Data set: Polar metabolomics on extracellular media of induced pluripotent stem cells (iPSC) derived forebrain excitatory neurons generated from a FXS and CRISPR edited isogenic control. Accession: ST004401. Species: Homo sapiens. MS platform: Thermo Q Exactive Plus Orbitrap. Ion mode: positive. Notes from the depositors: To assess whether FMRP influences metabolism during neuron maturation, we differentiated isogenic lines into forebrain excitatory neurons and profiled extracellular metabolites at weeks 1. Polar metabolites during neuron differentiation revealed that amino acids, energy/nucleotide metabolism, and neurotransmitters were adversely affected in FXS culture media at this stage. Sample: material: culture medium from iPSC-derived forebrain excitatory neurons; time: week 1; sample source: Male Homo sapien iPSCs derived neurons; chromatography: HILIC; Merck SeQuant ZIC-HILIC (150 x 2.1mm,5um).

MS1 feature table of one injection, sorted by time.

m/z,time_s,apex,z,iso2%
366.909,666,5.0e4,-,-
350.932,666,4.2e4,-,-
371.864,666,3.0e4,-,-
405.913,666,2.6e4,-,-
232.118,666,2.3e4,-,-
326.280,666,2.3e4,-,-
310.952,666,1.8e4,-,-
74.095,667,7.8e4,-,-
276.964,667,6.0e4,-,-
401.869,667,5.0e4,-,-
257.932,667,3.3e4,-,-
252.144,667,3.2e4,-,-
209.128,667,3.1e4,-,-
171.138,667,3.0e4,-,-
480.792,667,2.9e4,-,-
169.072,667,2.7e4,-,-
184.073,667,2.7e4,-,-
190.071,667,2.6e4,-,-
183.113,667,1.9e4,-,-
236.985,669,5.1e4,-,-
135.081,669,4.3e4,-,-
475.836,669,4.0e4,-,-
417.846,669,4.0e4,-,-
264.883,669,2.8e4,-,-
213.123,669,2.7e4,-,-
96.081,670,2.1e5,-,-
382.837,670,6.2e4,-,-
338.924,670,4.0e4,-,-
376.820,670,2.9e4,-,-
315.908,670,2.6e4,-,-
236.947,670,2.0e4,-,-
123.081,670,2.0e4,-,-
218.975,672,1.3e5,-,-
260.001,672,1.1e5,-,-
297.897,672,9.4e4,-,-
354.026,672,4.2e4,-,-
303.902,672,3.8e4,-,-
118.075,672,2.7e4,-,-
299.930,672,2.1e4,-,-
373.322,672,1.9e4,-,-
168.065,672,1.7e4,-,-
178.086,672,1.7e4,-,-
224.979,673,1.4e5,-,-
240.957,673,9.5e4,-,-
284.870,673,5.1e4,-,-
319.879,673,3.4e4,-,-
156.084,673,2.3e4,-,-
146.060,673,2.0e4,-,-
164.921,674,2.3e5,-,-
239.923,674,4.7e4,-,-
118.099,674,2.7e4,-,-
123.075,674,2.3e4,-,-
190.134,674,1.8e4,-,-
223.945,676,6.8e4,-,-
204.913,676,5.9e4,-,-
222.911,676,3.9e4,-,-
238.888,676,3.3e4,-,-
198.896,676,2.4e4,-,-
195.113,676,2.0e4,-,-
164.128,677,9.4e4,-,-
198.088,677,2.0e4,-,-
111.056,679,4.0e5,-,-
118.082,679,8.5e4,-,-
187.108,679,2.5e4,-,-
196.133,679,1.8e4,-,-
95.061,680,4.6e5,-,-
104.071,680,3.3e5,-,-
174.149,680,7.6e4,-,-
156.981,680,3.1e4,-,-
300.969,680,2.7e4,-,-
149.082,680,2.6e4,-,-
300.645,680,2.5e4,-,-
147.065,680,2.3e4,-,-
251.096,680,2.1e4,-,-
205.086,682,2.8e4,-,-
167.082,683,2.9e4,-,-
119.049,683,2.3e4,-,-
160.133,683,2.1e4,-,-
147.055,683,1.8e4,-,-
218.984,685,7.1e4,-,-
200.041,685,3.5e4,-,-
142.052,685,3.4e4,-,-
206.154,685,2.5e4,-,-
283.165,685,2.5e4,-,-
97.085,685,1.9e4,-,-
182.081,685,1.8e4,-,-
212.986,685,1.8e4,-,-
164.930,686,1.2e5,-,-
291.640,686,2.9e4,-,-
261.946,688,2.7e4,-,-
74.103,688,2.6e4,-,-
94.046,688,2.4e4,-,-
398.265,688,2.3e4,-,-
188.942,688,2.1e4,-,-
105.074,688,1.9e4,-,-
209.165,688,1.9e4,-,-
199.015,689,3.8e4,-,-
107.049,689,2.7e4,-,-
167.093,689,2.0e4,-,-
74.118,689,1.8e4,-,-
